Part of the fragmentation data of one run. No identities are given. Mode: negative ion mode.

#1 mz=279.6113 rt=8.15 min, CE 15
239.195 23
227.836 32
224.060 42
214.819 35
210.038 38
209.029 38
199.846 43
191.895 42
149.016 100
145.917 30
108.975 72
102.934 23
97.958 62
96.958 82

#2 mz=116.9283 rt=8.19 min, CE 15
116.929 43
101.926 6
100.926 18
100.123 8
100.110 14
99.927 100
88.106 5
86.019 10
67.097 9
54.991 6

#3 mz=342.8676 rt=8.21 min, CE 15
316.247 18
315.250 100
311.023 10
309.218 17
301.212 11
297.241 12
297.146 21
269.248 20
229.141 20
199.006 8
174.864 9
172.977 10
162.898 11
102.930 11

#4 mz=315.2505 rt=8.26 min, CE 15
315.251 100
293.206 8
285.222 8
277.216 9
258.214 8
211.877 9
201.037 11
200.877 9
199.851 15
176.895 8
166.970 16
138.103 8
127.115 11
85.946 8

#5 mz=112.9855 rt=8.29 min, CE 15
100.055 9
99.926 100
97.930 5

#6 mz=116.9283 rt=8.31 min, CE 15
116.928 46
108.011 13
101.932 5
100.926 10
99.925 100
96.945 10
86.024 4
72.051 6
71.041 7
65.930 15

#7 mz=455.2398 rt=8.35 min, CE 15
455.240 100
395.337 4
395.121 3
393.225 10
313.233 5
310.122 3
297.042 3
283.694 5
281.208 3
276.983 7
199.849 5
195.058 4
98.956 4
96.959 7

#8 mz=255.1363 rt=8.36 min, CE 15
213.188 10
197.993 6
174.101 8
170.880 9
165.860 13
152.864 6
143.925 17
121.028 10
117.929 16
116.930 100
114.933 13
99.926 18

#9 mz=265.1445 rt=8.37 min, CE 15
265.146 100
238.892 15
209.093 22
205.157 35
198.107 15
189.131 35
186.070 24
178.857 26
173.097 38
99.925 16
97.958 20
96.959 22
95.953 42
60.965 45

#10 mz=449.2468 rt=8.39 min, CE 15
449.247 100
431.233 4
390.233 2
381.245 2
337.364 2
295.969 2
255.234 2
255.080 2
219.954 2
178.220 2
169.095 2
113.026 3
95.014 2
87.010 2

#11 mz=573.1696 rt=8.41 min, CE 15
573.168 100
554.813 11
509.198 21
480.195 11
479.186 10
372.745 13
366.882 13
322.097 9
242.981 9
180.027 10
174.859 8
149.003 21
116.927 8
114.934 11

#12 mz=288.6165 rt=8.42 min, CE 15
271.084 17
262.071 20
247.124 35
246.084 10
245.117 31
217.828 17
207.163 21
190.129 10
124.007 30
109.981 59
98.955 29
96.963 23
96.960 100
79.958 19

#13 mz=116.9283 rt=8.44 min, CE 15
116.929 27
116.925 5
101.927 8
100.925 20
99.926 100
64.941 5

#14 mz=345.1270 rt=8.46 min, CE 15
316.253 33
301.803 21
288.131 33
280.229 27
277.143 89
233.066 35
220.858 30
208.821 76
205.161 26
159.893 100
147.011 24
146.923 73

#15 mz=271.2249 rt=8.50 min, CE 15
271.225 100
255.194 8
253.222 12
210.881 6
199.848 20
169.157 11
166.892 6
156.866 10
155.143 17
138.908 7
116.932 11
116.927 23
115.058 8
114.934 10

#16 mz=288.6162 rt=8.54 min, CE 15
205.825 44
199.850 100
176.860 32
176.784 44
175.862 27
171.990 22
156.960 56
148.901 44
141.127 30
115.920 60
106.982 56
99.930 38
96.962 81

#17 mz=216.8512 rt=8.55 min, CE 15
216.851 28
200.849 31
200.119 19
199.852 53
199.846 45
172.862 27
154.947 29
137.174 30
116.930 25
99.925 100
55.939 22

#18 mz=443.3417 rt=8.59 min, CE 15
386.152 36
339.331 100
332.784 27
311.162 44
285.761 27
245.067 68
240.834 24
238.835 38
201.051 24
181.079 51
176.862 30
102.055 30
99.043 37
85.938 27

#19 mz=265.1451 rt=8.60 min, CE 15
248.823 71
248.131 23
221.161 49
205.120 23
191.106 36
186.783 22
185.176 72
136.050 33
116.930 58
97.022 35
96.960 100
95.854 54
76.971 48
60.046 36

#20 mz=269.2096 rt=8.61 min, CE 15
269.210 100
267.172 27
253.217 40
228.227 15
226.219 25
225.219 25
198.033 15
193.066 14
170.927 15
153.130 25
150.031 14
145.887 32
112.061 38
88.043 16

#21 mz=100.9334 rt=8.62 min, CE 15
67.235 100

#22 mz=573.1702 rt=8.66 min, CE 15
573.170 100
510.209 5
510.197 4
509.199 36
480.195 7
479.191 21
329.188 4
242.981 7
149.000 6
78.959 3

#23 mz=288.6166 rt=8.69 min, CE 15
223.873 52
219.971 100
199.849 79
199.836 64
169.114 78
157.095 36
139.112 62
134.929 36
121.027 36
99.931 50

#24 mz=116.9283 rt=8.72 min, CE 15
116.929 22
115.105 7
113.089 4
101.924 21
100.930 4
100.862 6
100.080 5
99.926 100
95.933 8
89.900 9

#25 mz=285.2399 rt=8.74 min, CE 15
285.244 67
268.787 28
243.193 45
240.241 31
199.848 28
185.153 36
150.032 28
116.929 100
107.064 26
102.933 28
100.928 31
99.926 72
96.959 59
68.944 36

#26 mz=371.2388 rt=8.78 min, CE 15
316.253 24
315.250 100
297.240 21

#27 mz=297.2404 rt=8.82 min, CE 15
297.241 100
280.234 10
279.236 12
279.229 17
256.234 9
204.966 8
197.153 7
187.941 13
185.120 7
183.141 35
183.009 9
99.929 11
98.957 16
81.955 7

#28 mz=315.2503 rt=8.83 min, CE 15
315.249 100
313.242 6
273.790 7
269.212 21
239.224 8
230.168 13
229.160 17
229.155 6
199.847 25
171.102 16
118.988 10
116.929 15
100.108 10
53.032 8

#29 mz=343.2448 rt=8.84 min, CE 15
329.086 24
326.135 26
316.253 24
315.250 100
300.808 22
298.243 33
297.242 24
296.994 35
275.805 23
207.227 20
206.892 22
199.852 33
185.007 20
183.140 66

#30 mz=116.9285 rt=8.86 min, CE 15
116.931 16
116.925 12
101.923 6
100.928 10
99.926 100

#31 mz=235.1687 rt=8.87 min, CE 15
235.167 100
233.152 72
205.159 62
164.819 19
147.892 17
144.895 18
116.931 17
115.926 42
115.920 24
80.911 21
66.976 27

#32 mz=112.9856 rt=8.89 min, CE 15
100.132 7
100.095 5
99.926 100
80.510 4
68.625 6
62.830 6

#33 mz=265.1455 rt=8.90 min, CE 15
265.145 100
251.197 5
251.187 14
225.221 8
221.161 11
199.850 11
195.177 7
186.874 7
99.925 11
96.959 19
78.961 10
73.981 14

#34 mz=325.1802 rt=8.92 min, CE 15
325.180 96
312.311 6
282.207 5
267.788 5
230.056 4
219.800 4
210.992 5
205.909 4
185.011 5
184.020 7
184.014 9
183.011 100
172.011 5
119.052 9

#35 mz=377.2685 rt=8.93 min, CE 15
367.958 59
337.179 59
332.267 53
330.156 52
308.768 100
299.255 48
297.241 91
295.220 53
238.835 64
226.122 52
183.012 60
162.986 91
148.053 88
96.960 62

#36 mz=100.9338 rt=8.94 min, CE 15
100.934 100

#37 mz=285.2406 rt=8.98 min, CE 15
285.239 100
270.089 15
269.795 15
243.173 15
239.199 19
228.113 21
223.841 16
205.085 23
200.848 15
199.851 14
174.865 14
100.934 20
96.962 17
63.956 15

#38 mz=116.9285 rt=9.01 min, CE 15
116.928 75
101.925 17
100.928 13
100.923 4
100.089 9
99.926 100
73.982 13

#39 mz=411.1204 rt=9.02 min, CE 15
411.122 100
394.117 20
393.110 74
393.097 16
378.082 18
345.186 24
309.179 93
249.822 15
234.974 18
213.186 16
201.820 14
193.962 25
192.962 23
156.923 27

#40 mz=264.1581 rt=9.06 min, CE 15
264.158 100
227.852 11
223.076 10
222.202 9
213.098 10
205.117 12
178.049 33
166.047 8
164.856 12
164.034 35
158.156 8
156.981 9
89.963 9
86.904 10

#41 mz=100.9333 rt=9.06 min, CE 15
81.962 100

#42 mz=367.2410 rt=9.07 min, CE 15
367.241 13
329.987 9
315.247 28
300.260 60
299.260 100
298.816 8
281.251 15
257.102 8
254.223 10
231.136 10
199.853 9
169.120 13
138.912 8
136.085 9

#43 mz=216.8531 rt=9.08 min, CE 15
216.853 17
201.848 13
201.196 14
200.850 36
199.852 69
199.847 40
183.008 9
168.008 16
147.083 8
145.018 15
133.065 8
116.932 24
116.928 100
99.927 20

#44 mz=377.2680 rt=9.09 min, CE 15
359.143 29
311.162 30
309.169 100
305.179 34
293.747 32
277.043 30
266.178 31
240.833 33
238.831 50
231.819 40
210.093 47
199.853 37
190.892 49
163.051 26

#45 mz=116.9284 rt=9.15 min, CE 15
116.929 62
100.926 24
99.926 100

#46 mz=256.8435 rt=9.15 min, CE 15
185.873 12
118.925 6
116.928 100
100.924 6
99.927 5

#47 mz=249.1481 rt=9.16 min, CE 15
175.911 100
169.034 59
157.897 26
62.865 27

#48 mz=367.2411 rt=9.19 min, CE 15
300.260 23
299.256 100

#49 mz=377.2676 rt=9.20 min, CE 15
331.132 20
329.130 18
322.259 18
318.985 22
311.159 16
305.115 21
298.137 23
238.836 100
201.849 20
196.975 15
184.938 19
116.930 26
99.928 16
61.988 15

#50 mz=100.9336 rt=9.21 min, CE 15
100.934 100
83.931 26

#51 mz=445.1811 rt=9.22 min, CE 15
401.302 32
401.289 46
398.102 43
368.721 29
329.281 100
327.262 32
310.769 52
286.778 29
244.914 40
221.151 31
196.082 33
190.082 40
138.911 37
51.914 41

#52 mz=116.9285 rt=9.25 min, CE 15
116.928 38
105.036 10
101.928 6
100.927 7
100.923 12
100.137 10
99.926 100
85.951 5
83.958 5
64.995 5

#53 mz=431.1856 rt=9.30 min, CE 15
431.187 100
356.107 11
299.258 12
296.793 12
272.020 13
187.923 30
177.900 11
161.907 17
160.899 54
160.892 22
159.891 32
144.906 14
143.898 11
116.927 12

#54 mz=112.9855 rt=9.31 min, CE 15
100.107 7
99.926 100
74.651 5
73.699 4

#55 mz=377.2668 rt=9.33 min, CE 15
355.292 60
344.748 48
341.321 52
293.277 60
261.080 52
238.835 100
232.028 95
207.880 49
191.978 45
189.849 73
180.005 69
173.037 52
99.927 75
53.958 60

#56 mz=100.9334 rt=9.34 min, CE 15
100.934 100
96.036 25

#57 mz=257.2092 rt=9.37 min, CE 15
243.136 10
229.248 12
212.210 12
211.203 19
179.069 22
167.860 29
166.000 12
159.893 10
127.896 18
119.050 23
117.928 47
116.928 100
99.926 27
96.995 27

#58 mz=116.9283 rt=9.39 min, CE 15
116.928 65
111.976 6
108.150 15
102.983 11
102.000 5
101.924 12
100.924 15
99.926 100
94.108 6
85.930 5
81.919 4
70.970 7
66.070 4
56.052 5

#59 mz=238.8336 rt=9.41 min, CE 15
238.831 100
224.026 47
223.025 75
197.191 15
153.005 14
151.914 14
150.914 15
149.005 18
124.997 26
116.922 13
115.922 83
115.918 34
99.926 77
84.941 23

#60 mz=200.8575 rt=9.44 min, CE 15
200.854 46
188.097 23
185.095 15
100.108 26
99.926 100

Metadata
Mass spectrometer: Waters SYNAPT G2-S
